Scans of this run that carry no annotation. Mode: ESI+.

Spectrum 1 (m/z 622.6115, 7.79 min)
43.0536 <1298>
121.1089 <668>
236.2420 <728>
252.2714 <1006>
264.2699 <10000>
269.8783 <533>
282.2809 <1770>
365.3458 <535>
574.5909 <681>
604.5995 <1215>

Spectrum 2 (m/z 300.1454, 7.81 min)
51.0252 <2932>
51.0580 <1219>
93.0585 <5239>
106.0652 <10000>
106.0983 <1536>
137.0103 <2837>
208.0665 <2256>
227.7460 <1411>
264.1316 <1622>
300.1443 <7798>

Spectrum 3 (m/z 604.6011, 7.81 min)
56.0473 <2695>
70.0664 <2087>
121.0944 <1729>
151.1124 <1459>
252.2584 <1119>
264.2707 <10000>
282.2695 <1648>
574.5319 <1454>
574.5834 <1197>
586.5847 <2251>

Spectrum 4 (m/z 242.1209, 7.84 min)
79.0494 <1359>
93.0611 <3232>
97.0814 <823>
105.0614 <939>
106.0671 <10000>
108.0878 <1873>
167.0339 <623>
168.0397 <2102>
228.9167 <491>
229.9115 <507>

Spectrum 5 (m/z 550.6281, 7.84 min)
61.9670 <638>
115.0695 <1154>
158.1010 <633>
195.8113 <865>
273.1990 <667>
349.9308 <886>
350.0602 <2524>
350.1287 <873>
491.2747 <645>
550.6310 <10000>

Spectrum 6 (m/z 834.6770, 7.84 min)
184.0638 <10000>
383.0448 <2349>
444.2076 <2297>
564.9999 <3827>
620.5657 <2183>
671.6705 <2170>
787.7697 <3106>
796.5352 <2280>
796.6133 <3241>
801.6613 <3044>

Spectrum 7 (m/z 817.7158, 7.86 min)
123.8897 <532>
184.0749 <10000>
184.1191 <1002>
184.1502 <427>
276.0895 <419>
341.9824 <536>
446.7184 <451>
600.3088 <387>
752.8267 <401>
817.7098 <2001>

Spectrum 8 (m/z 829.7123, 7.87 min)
66.0045 <1627>
184.0729 <10000>
185.0744 <3284>
404.3684 <921>
460.2751 <1863>
650.6498 <2008>
668.6555 <4128>
699.3579 <973>
709.4128 <1310>
829.7162 <2355>

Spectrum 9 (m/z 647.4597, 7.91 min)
64.9354 <661>
80.9490 <946>
189.1607 <3655>
223.0122 <733>
291.1064 <1898>
347.1625 <778>
427.9772 <698>
441.2903 <2751>
485.4756 <684>
647.4672 <10000>

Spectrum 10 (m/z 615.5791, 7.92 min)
132.9232 <660>
160.0067 <894>
203.1616 <908>
228.1628 <718>
339.2789 <715>
347.7323 <739>
437.2862 <715>
501.5943 <667>
583.1528 <782>
615.5767 <10000>

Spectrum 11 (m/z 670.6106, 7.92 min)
92.0445 <706>
211.0906 <1173>
301.1738 <726>
351.1599 <748>
467.9680 <621>
584.3533 <798>
584.4577 <661>
595.8301 <649>
633.9434 <706>
670.6021 <10000>

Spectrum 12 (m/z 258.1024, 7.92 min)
55.0569 <1365>
93.0572 <10000>
93.0944 <1021>
106.0630 <8979>
106.0987 <1608>
178.8796 <633>
186.0542 <649>
232.9148 <655>
240.0878 <628>
258.1030 <1445>

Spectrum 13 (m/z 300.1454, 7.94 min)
86.0842 <1285>
88.0679 <1726>
93.0518 <980>
93.0669 <1072>
106.0664 <10000>
106.9638 <2695>
109.0710 <1176>
133.0094 <933>
208.0634 <1562>
282.1217 <975>

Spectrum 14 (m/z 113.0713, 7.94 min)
45.7527 <4067>
47.1385 <4424>
48.4729 <4778>
50.4401 <3689>
60.0192 <4119>
71.2590 <10000>
85.5182 <3721>
96.3816 <4148>
102.3302 <4961>
106.1483 <6992>

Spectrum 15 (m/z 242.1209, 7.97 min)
43.0234 <1013>
50.0289 <440>
57.0415 <462>
79.0544 <2104>
92.0451 <670>
93.0616 <701>
106.0644 <10000>
150.0339 <702>
152.1930 <403>
197.0894 <818>

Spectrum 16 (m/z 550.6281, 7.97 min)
57.0744 <4079>
246.9916 <4061>
303.1588 <10000>
335.3222 <4409>
371.6632 <5045>
401.0251 <3730>
432.9440 <7460>
439.4500 <5125>
482.1529 <7110>
511.1812 <3730>

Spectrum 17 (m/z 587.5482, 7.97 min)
96.0039 <9163>
120.8839 <6768>
177.1781 <5908>
194.0947 <5923>
307.2041 <10000>
336.8493 <5559>
450.0385 <6835>
494.0309 <5927>
517.9856 <5481>
585.0955 <5951>

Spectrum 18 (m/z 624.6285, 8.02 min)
60.0435 <1073>
70.0645 <690>
125.1308 <712>
254.2799 <1217>
284.2490 <1071>
284.2920 <3630>
340.3562 <2375>
606.6179 <10000>
606.7736 <980>
607.6136 <1650>

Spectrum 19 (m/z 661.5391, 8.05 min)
135.1537 <509>
267.1395 <560>
383.3322 <798>
405.2905 <1466>
480.5781 <567>
487.9603 <524>
573.4555 <949>
579.5310 <569>
644.7034 <604>
661.5320 <10000>

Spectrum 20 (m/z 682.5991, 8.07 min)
59.0606 <613>
71.0521 <671>
71.0871 <478>
81.0673 <369>
83.0879 <597>
97.0988 <1027>
383.3137 <5054>
409.3322 <10000>
577.4219 <465>
577.5201 <3359>

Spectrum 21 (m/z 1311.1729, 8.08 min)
172.1610 <1123>
338.2597 <797>
387.3307 <671>
644.6021 <728>
646.6113 <5771>
648.4841 <826>
687.5541 <10000>
691.9847 <1060>
980.9144 <989>
1198.9368 <727>

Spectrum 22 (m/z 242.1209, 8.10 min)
53.0434 <6978>
53.0681 <1407>
66.0443 <2883>
66.0575 <1744>
78.0281 <2418>
93.0562 <10000>
106.0659 <8730>
214.0886 <6880>
214.1299 <1595>
238.1185 <1400>

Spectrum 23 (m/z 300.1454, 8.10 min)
45.0348 <1630>
77.0357 <2268>
77.0735 <538>
80.0538 <1288>
106.0653 <10000>
107.0672 <1227>
135.0748 <508>
152.8156 <540>
165.0397 <689>
300.1479 <2448>

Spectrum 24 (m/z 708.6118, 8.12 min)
71.0500 <1628>
85.1054 <2385>
409.3306 <10000>
409.4007 <1387>
409.4754 <2313>
411.3513 <2603>
435.3385 <1416>
523.0842 <1168>
575.5143 <3608>
603.5349 <4268>

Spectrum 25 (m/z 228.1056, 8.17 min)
60.9888 <1083>
93.0521 <5376>
93.0804 <1315>
106.0649 <10000>
106.0994 <1715>
114.8413 <960>
134.8641 <1083>
140.0088 <1168>
168.0459 <5913>
186.0490 <1011>

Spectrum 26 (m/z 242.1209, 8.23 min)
40.9843 <1043>
62.9924 <2086>
77.0334 <2107>
93.0566 <2585>
106.0684 <10000>
134.0405 <3013>
150.0292 <1361>
163.0534 <1128>
168.0465 <2715>
226.7422 <1187>

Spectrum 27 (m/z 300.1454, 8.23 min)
62.0611 <396>
87.0554 <561>
87.0834 <491>
106.0658 <10000>
108.0778 <1252>
190.1857 <371>
233.0559 <436>
236.0898 <384>
282.2372 <340>
300.1471 <2468>

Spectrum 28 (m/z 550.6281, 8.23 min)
57.0709 <922>
164.9784 <399>
208.8917 <433>
220.9236 <1229>
234.8393 <410>
356.0174 <398>
435.3659 <462>
479.8516 <392>
543.0826 <370>
550.6256 <10000>

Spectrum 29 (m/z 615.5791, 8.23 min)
76.9275 <862>
116.9932 <648>
185.0858 <3679>
216.0758 <633>
278.3137 <748>
313.0680 <693>
398.3723 <746>
453.7255 <1676>
482.9983 <753>
615.5751 <10000>

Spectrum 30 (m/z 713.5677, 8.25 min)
110.9841 <1418>
208.9969 <1472>
221.8273 <785>
273.9577 <846>
372.9612 <1333>
528.8146 <807>
531.8301 <1362>
551.2560 <2971>
663.7152 <864>
713.5739 <10000>

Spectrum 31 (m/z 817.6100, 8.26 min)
123.9219 <905>
123.9642 <1593>
225.0951 <2200>
294.2322 <692>
327.2098 <1069>
432.0540 <5537>
633.5988 <1170>
644.1509 <835>
691.5234 <1617>
817.6211 <10000>

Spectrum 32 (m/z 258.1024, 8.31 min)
58.0688 <2896>
77.0393 <2539>
92.9614 <1006>
93.0569 <5127>
106.0664 <10000>
133.0100 <2484>
133.0641 <1179>
186.0568 <2064>
206.0333 <1780>
239.1222 <997>

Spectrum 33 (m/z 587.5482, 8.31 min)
40.9881 <657>
69.0589 <784>
102.9776 <803>
159.1779 <674>
263.8074 <694>
333.1488 <751>
366.8846 <1329>
366.9725 <941>
431.3604 <648>
587.5448 <10000>

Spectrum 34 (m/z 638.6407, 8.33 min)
57.0668 <2461>
156.0294 <1096>
197.0027 <1117>
253.2164 <4502>
266.2916 <1482>
302.2910 <3284>
354.3855 <1086>
482.9612 <1233>
615.6111 <4985>
620.6240 <10000>

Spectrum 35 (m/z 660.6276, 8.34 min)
89.0646 <6466>
143.1672 <3760>
241.1320 <5094>
320.8633 <10000>
354.6592 <4620>
356.3210 <4829>
379.0646 <4039>
437.1927 <3747>
483.1336 <3969>
619.9193 <3743>

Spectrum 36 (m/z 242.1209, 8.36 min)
77.0407 <2008>
78.0367 <2808>
78.0676 <914>
80.0476 <1688>
93.0560 <3740>
93.0790 <1287>
106.0639 <10000>
106.1129 <780>
107.0666 <1505>
234.0026 <803>

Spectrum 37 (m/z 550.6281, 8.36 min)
62.0519 <465>
99.0623 <475>
113.8647 <881>
263.1082 <475>
274.3221 <461>
298.3458 <707>
442.1875 <1074>
446.1104 <461>
476.0546 <498>
550.6326 <10000>

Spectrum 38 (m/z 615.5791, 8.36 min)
86.8941 <690>
186.1510 <627>
368.8005 <678>
460.4801 <625>
475.0356 <1198>
491.8500 <781>
502.1973 <729>
542.8928 <607>
548.2084 <1154>
615.5756 <10000>

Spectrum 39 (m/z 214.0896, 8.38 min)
79.0476 <3411>
79.0823 <1577>
79.1142 <1123>
93.0561 <5098>
106.0657 <10000>
116.9254 <1205>
138.1265 <1346>
171.0685 <1119>
173.8602 <1103>
181.0375 <1523>

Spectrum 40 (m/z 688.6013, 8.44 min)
40.0611 <1954>
89.0566 <2231>
131.0632 <2952>
377.2222 <1914>
393.9475 <2954>
485.2788 <1794>
574.8322 <1649>
596.9716 <1647>
658.4056 <1737>
688.5983 <10000>

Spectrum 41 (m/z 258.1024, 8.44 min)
47.9625 <619>
58.0614 <1315>
69.0419 <1121>
93.0564 <1610>
105.0563 <523>
106.0640 <10000>
106.8893 <668>
157.1543 <557>
202.7591 <527>
217.9643 <897>

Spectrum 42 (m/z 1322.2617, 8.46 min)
240.8787 <1049>
485.6913 <992>
650.6099 <995>
657.5036 <1152>
670.5850 <1030>
672.6271 <10000>
673.6331 <2776>
809.6695 <993>
972.1581 <1163>
1132.0630 <3433>

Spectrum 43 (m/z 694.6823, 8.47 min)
141.8533 <1074>
216.7518 <1118>
264.2733 <10000>
264.3212 <2656>
289.9517 <989>
397.3549 <4507>
508.5705 <1912>
544.1653 <1201>
614.6241 <1048>
632.6135 <2703>

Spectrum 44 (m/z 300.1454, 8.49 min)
79.0573 <2415>
93.0529 <2253>
106.0645 <10000>
107.0131 <814>
108.0803 <1229>
184.0251 <906>
212.9878 <851>
250.0706 <816>
250.1795 <850>
270.0898 <898>

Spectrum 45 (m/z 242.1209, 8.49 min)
60.0582 <506>
60.9762 <2295>
60.9980 <533>
66.0480 <1366>
78.9833 <758>
93.0512 <844>
104.0642 <627>
106.0630 <10000>
106.1153 <602>
132.0230 <2133>

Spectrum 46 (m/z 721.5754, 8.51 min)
59.0578 <241>
259.1086 <325>
339.3856 <216>
347.2870 <652>
348.3084 <216>
397.2724 <6860>
397.4672 <170>
398.2705 <1015>
399.0188 <149>
721.5771 <10000>

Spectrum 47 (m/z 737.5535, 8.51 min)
108.0860 <333>
140.0607 <1381>
194.1427 <371>
227.9254 <349>
363.2581 <557>
413.2463 <1672>
465.7964 <914>
468.1291 <399>
549.5107 <368>
737.5535 <10000>

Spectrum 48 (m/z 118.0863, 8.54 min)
58.0651 <10000>
63.5815 <1125>
75.5220 <1191>
78.8894 <1401>
90.7264 <1213>
96.2634 <1138>
111.7718 <1152>

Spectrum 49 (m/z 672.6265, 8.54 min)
63.0786 <721>
80.9438 <2201>
90.0874 <1531>
133.0795 <1356>
143.9993 <718>
155.8485 <814>
460.9985 <781>
567.5336 <845>
659.6216 <693>
672.6249 <10000>

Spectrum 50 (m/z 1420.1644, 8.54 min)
291.3520 <480>
721.5712 <10000>
721.7020 <1185>
722.1185 <543>
722.2186 <584>
722.5660 <1681>
724.6206 <671>
724.7261 <998>
730.7523 <786>
1059.3555 <762>

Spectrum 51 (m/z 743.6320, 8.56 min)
45.0497 <8794>
78.0196 <4163>
101.9077 <6064>
104.9916 <10000>
163.1147 <8223>
347.3995 <9233>
429.2991 <5020>
477.6931 <6172>
616.6050 <4216>
699.5709 <4443>

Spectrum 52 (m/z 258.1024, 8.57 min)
58.0676 <1987>
68.0463 <3835>
91.0608 <1565>
93.0551 <7856>
106.0656 <10000>
107.9646 <1307>
205.8723 <1404>
220.0622 <1963>
237.8038 <1812>
258.0988 <5508>

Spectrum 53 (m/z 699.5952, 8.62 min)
57.0739 <1545>
58.9930 <1897>
73.0369 <1522>
77.0009 <2062>
83.0878 <2544>
89.0059 <1307>
97.0999 <2120>
105.0041 <10000>
429.3058 <1606>
699.5951 <2651>

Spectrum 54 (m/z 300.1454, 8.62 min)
43.0193 <1056>
45.0355 <748>
51.0221 <1438>
59.0320 <1632>
79.0522 <762>
93.0589 <4175>
93.0913 <938>
106.0655 <10000>
118.9996 <859>
295.9498 <696>

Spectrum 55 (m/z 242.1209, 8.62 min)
62.9920 <3179>
73.0477 <1008>
77.0397 <1592>
93.0576 <1403>
106.0639 <10000>
108.0781 <1199>
120.0827 <1163>
132.0238 <2312>
134.0447 <991>
150.0341 <3337>

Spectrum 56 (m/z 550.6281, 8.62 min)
40.9606 <572>
213.1165 <953>
220.9314 <666>
238.1961 <1168>
298.3499 <1307>
368.9315 <1099>
396.8573 <469>
505.5060 <459>
545.7496 <505>
550.6212 <10000>

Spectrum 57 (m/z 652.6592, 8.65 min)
95.0841 <1169>
266.2821 <1252>
284.3003 <1511>
294.3212 <1031>
302.3014 <1022>
368.3906 <2666>
634.6536 <10000>
635.1720 <982>
635.6409 <1333>
652.6499 <1099>

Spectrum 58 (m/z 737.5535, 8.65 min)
81.0688 <2235>
413.2513 <3403>
438.3548 <2632>
439.3690 <1788>
440.3701 <1193>
468.2334 <1780>
575.4934 <1423>
604.5295 <2034>
698.6633 <1320>
737.5477 <10000>

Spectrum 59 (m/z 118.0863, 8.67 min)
42.0359 <2367>
42.0560 <486>
43.0207 <482>
58.0674 <10000>
96.0218 <482>

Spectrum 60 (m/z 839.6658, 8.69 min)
45.0456 <10000>
45.0652 <1375>
271.9414 <1038>
305.7083 <2479>
360.7360 <1302>
469.2737 <687>
494.7976 <679>
514.6876 <670>
681.3374 <679>
760.4686 <792>

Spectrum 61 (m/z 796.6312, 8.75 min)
107.0826 <757>
135.1131 <2715>
181.0846 <1871>
197.0798 <10000>
198.0811 <979>
207.1021 <1128>
207.1275 <811>
231.0969 <704>
245.2256 <811>
400.2455 <1033>

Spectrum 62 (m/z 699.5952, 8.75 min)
55.0542 <1810>
57.0715 <1857>
85.1007 <2479>
89.0090 <3201>
105.0009 <10000>
105.0385 <1600>
107.0147 <2037>
183.2083 <1779>
242.0247 <1663>
429.3029 <2097>

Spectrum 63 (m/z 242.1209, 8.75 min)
57.0792 <844>
67.0777 <798>
78.0362 <1442>
92.0507 <1589>
92.0828 <760>
93.0593 <1426>
106.0650 <10000>
106.8479 <993>
185.1789 <623>
196.0754 <1271>

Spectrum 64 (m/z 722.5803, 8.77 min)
59.0574 <424>
296.2033 <417>
323.6654 <453>
347.2850 <505>
397.2716 <6245>
398.2798 <2837>
518.6787 <432>
543.3257 <548>
621.1917 <687>
722.5806 <10000>

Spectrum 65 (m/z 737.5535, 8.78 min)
213.9784 <1770>
313.3530 <1326>
432.8045 <894>
438.4996 <948>
468.8256 <884>
478.3195 <1046>
487.3385 <983>
507.5927 <1261>
568.7350 <1192>
737.5466 <10000>

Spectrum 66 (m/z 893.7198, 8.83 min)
154.1824 <961>
269.2782 <1156>
299.7162 <1020>
338.8664 <1246>
490.3818 <2593>
514.0592 <1053>
613.0197 <3535>
625.1791 <1085>
625.7683 <1417>
893.7138 <10000>

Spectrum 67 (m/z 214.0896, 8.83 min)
51.0214 <3254>
66.9363 <1166>
92.0424 <1426>
93.0575 <10000>
106.0612 <5483>
121.8647 <1991>
133.0871 <2329>
141.9047 <1160>
175.2186 <1389>
191.7955 <1220>

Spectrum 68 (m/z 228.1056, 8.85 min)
77.0379 <1270>
93.0527 <3228>
93.1220 <1215>
106.0638 <10000>
106.0945 <2030>
106.1403 <1825>
122.0310 <1176>
150.0383 <2830>
152.0558 <1302>
157.1205 <925>

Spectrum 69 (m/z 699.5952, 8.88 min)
43.0523 <9722>
55.0145 <4148>
57.0741 <3848>
89.0071 <4368>
99.1186 <2593>
104.9987 <10000>
105.0214 <2467>
181.1922 <2610>
429.2914 <2278>
699.5959 <5000>

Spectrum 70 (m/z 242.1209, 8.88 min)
51.0275 <885>
66.0460 <567>
88.0331 <303>
92.0466 <1191>
92.0635 <773>
93.0585 <1329>
106.0631 <10000>
165.1854 <311>
168.9290 <964>
196.0681 <361>

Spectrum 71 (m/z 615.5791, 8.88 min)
182.9904 <1533>
304.1781 <1512>
344.6956 <5146>
344.8032 <3252>
361.9715 <1311>
401.4354 <1731>
473.9888 <1428>
490.0307 <1238>
529.0937 <1664>
615.5770 <10000>

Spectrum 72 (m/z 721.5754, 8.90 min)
59.0600 <3655>
163.1062 <591>
287.0151 <302>
327.3334 <662>
347.2959 <341>
397.2732 <4856>
398.0098 <467>
398.1118 <435>
631.8603 <300>
721.5800 <10000>

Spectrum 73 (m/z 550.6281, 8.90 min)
43.0132 <864>
115.0819 <754>
125.1357 <1519>
176.7962 <708>
298.3450 <811>
299.6864 <917>
323.7567 <1212>
398.3108 <797>
400.7724 <1643>
550.6248 <10000>

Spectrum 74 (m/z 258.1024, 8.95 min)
66.0498 <2432>
67.0573 <2291>
96.9354 <1611>
106.0635 <10000>
106.1022 <2223>
107.0615 <3030>
134.0179 <2505>
146.8395 <1223>
240.2720 <2803>
249.9259 <1226>

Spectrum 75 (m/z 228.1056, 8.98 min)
59.9687 <1283>
65.0387 <7637>
84.9186 <1449>
106.0645 <10000>
106.0942 <1418>
107.0712 <3965>
148.0188 <1357>
150.0350 <4177>
168.0457 <1685>
186.0594 <7896>

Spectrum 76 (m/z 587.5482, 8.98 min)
208.9415 <854>
286.8983 <923>
309.3593 <1011>
317.9864 <869>
345.9560 <1709>
504.3284 <1656>
509.1732 <1003>
551.0100 <1013>
567.8569 <1245>
587.5421 <10000>

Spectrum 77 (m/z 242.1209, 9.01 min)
53.9252 <1953>
63.0007 <1654>
77.0375 <1814>
93.0611 <1593>
106.0659 <10000>
106.1245 <1954>
107.0615 <1693>
112.0457 <2401>
168.0431 <3662>
208.0659 <2410>

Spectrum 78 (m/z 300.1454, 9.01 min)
43.0592 <1329>
60.0816 <994>
80.0530 <3840>
106.0628 <10000>
108.0743 <806>
165.0333 <1265>
165.0794 <497>
178.0203 <550>
282.1438 <1857>
282.2170 <588>

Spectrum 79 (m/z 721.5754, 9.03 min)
52.0511 <621>
59.0628 <883>
162.1941 <1010>
197.9955 <552>
397.2767 <4309>
398.3440 <546>
457.4902 <598>
516.4435 <784>
648.8969 <803>
721.5781 <10000>

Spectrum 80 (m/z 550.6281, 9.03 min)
55.9949 <801>
149.1387 <654>
165.9539 <800>
194.7838 <600>
224.8434 <749>
291.1220 <1044>
317.1330 <683>
430.4451 <755>
505.7704 <756>
550.6260 <10000>

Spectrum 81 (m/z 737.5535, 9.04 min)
122.8551 <2073>
181.0837 <1000>
238.9160 <899>
298.2356 <923>
330.2191 <1082>
413.2825 <1035>
572.3005 <980>
692.7956 <1219>
696.9297 <1008>
737.5616 <10000>

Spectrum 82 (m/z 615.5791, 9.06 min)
65.9391 <983>
86.0453 <815>
89.0597 <2026>
89.9566 <850>
205.2133 <853>
238.1734 <3220>
238.9600 <915>
321.1938 <1138>
442.4900 <2421>
615.5778 <10000>

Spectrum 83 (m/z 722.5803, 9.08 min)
120.9533 <1030>
209.7795 <837>
337.2719 <1862>
373.2528 <1127>
397.2709 <2512>
398.2817 <2008>
550.4720 <983>
627.3960 <1844>
627.4633 <984>
722.5782 <10000>

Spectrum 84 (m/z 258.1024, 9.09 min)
55.0510 <2119>
80.0457 <1675>
93.0551 <9751>
106.0663 <10000>
121.8965 <1194>
133.0102 <3123>
156.8831 <1375>
172.9395 <1580>
182.0591 <1667>
186.0491 <1576>

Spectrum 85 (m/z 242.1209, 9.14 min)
41.0427 <2092>
93.0559 <1439>
102.0287 <2603>
102.0506 <1116>
106.0650 <10000>
106.1169 <1603>
151.9789 <645>
202.0493 <794>
232.2942 <651>
242.1229 <1887>

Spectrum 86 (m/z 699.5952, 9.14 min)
83.0852 <1633>
105.0004 <10000>
111.1143 <3857>
123.0036 <1825>
124.9891 <1526>
357.2901 <3020>
381.3426 <1497>
429.3084 <5449>
632.6762 <1920>
642.7990 <2378>

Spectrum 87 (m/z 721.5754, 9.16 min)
59.0615 <2773>
247.1180 <606>
364.9285 <1052>
397.2755 <10000>
482.5441 <478>
500.9498 <448>
534.8854 <1747>
581.0047 <485>
660.3340 <648>
721.5719 <8677>

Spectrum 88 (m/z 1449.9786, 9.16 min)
331.8602 <534>
337.2618 <481>
454.7056 <316>
573.4852 <320>
599.5019 <10000>
599.6142 <1290>
599.6761 <330>
600.4843 <1243>
600.8669 <307>
664.4318 <308>

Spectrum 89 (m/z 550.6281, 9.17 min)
99.0405 <895>
99.0675 <627>
181.0845 <1488>
298.3414 <781>
310.3034 <2395>
310.3507 <487>
350.0880 <467>
476.4436 <729>
544.8651 <407>
550.6296 <10000>

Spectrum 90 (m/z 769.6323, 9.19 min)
71.0826 <1979>
126.9064 <2325>
251.7821 <1999>
328.9891 <2036>
431.7421 <2332>
491.4043 <10000>
598.7497 <1993>
675.6819 <2144>
687.9695 <2171>
729.5884 <1977>

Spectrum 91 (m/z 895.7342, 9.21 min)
66.0370 <826>
174.9389 <1409>
252.0642 <1237>
326.9711 <850>
403.8488 <916>
575.7510 <901>
613.5084 <1542>
634.7622 <794>
824.2988 <1387>
895.7434 <10000>

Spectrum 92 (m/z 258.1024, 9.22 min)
65.8947 <1139>
80.0454 <3511>
93.0555 <10000>
93.0888 <1385>
106.0665 <6338>
107.0699 <1877>
128.0544 <1133>
186.0568 <1132>
197.1951 <1824>
228.1773 <3718>

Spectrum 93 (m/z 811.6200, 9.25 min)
141.1870 <1190>
168.0357 <1292>
340.0195 <1190>
361.7411 <1926>
401.8277 <10000>
401.8921 <3264>
445.3839 <1150>
474.5033 <1637>
695.0496 <2014>
752.7776 <1489>

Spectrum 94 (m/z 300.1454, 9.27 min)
45.0338 <6919>
45.0514 <1682>
67.0436 <5435>
90.9653 <1558>
93.0587 <9897>
106.0635 <10000>
107.0627 <2031>
118.9922 <2610>
150.0351 <2153>
300.1444 <3074>

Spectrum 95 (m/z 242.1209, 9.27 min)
66.0420 <1476>
78.0345 <1071>
79.0368 <2292>
93.0528 <2698>
106.0686 <10000>
107.0675 <1459>
150.0312 <2091>
168.0477 <1338>
230.0589 <905>
242.1202 <804>

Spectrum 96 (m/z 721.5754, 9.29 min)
59.0567 <1884>
59.0810 <538>
139.9681 <559>
281.0618 <1082>
347.2966 <782>
397.2736 <8110>
397.3412 <753>
398.7252 <643>
620.9774 <596>
721.5719 <10000>

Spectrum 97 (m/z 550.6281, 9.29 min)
80.9489 <624>
90.9782 <1659>
275.8288 <567>
298.3525 <645>
370.0746 <577>
374.3275 <613>
413.6937 <659>
418.8301 <623>
503.4342 <761>
550.6226 <10000>

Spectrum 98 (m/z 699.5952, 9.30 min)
73.0310 <4910>
85.1061 <10000>
97.1017 <4297>
99.1138 <4199>
104.9976 <8301>
105.0156 <3713>
107.0163 <3628>
169.1870 <3860>
181.1976 <3792>
357.2799 <4556>

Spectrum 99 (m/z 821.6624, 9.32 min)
99.0781 <10000>
140.0632 <1869>
156.9190 <1545>
162.0126 <2593>
181.0596 <3090>
284.0836 <2005>
489.3694 <1546>
541.4245 <1978>
672.9667 <1885>
816.1843 <2432>

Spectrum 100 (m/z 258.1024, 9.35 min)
43.0547 <1373>
55.0549 <1631>
65.0370 <1989>
77.0439 <1674>
93.0599 <4880>
94.0616 <1037>
106.0660 <10000>
106.1057 <905>
106.1231 <890>
141.1805 <1461>

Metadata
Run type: pooled QC
Method: Q-TOF LC-MS/MS positive mode
Title: Metabolomics Workbench ST000331 - GNPS - Effects of Zinc on GI tract metabolites (Part 2: Prostate)
Repository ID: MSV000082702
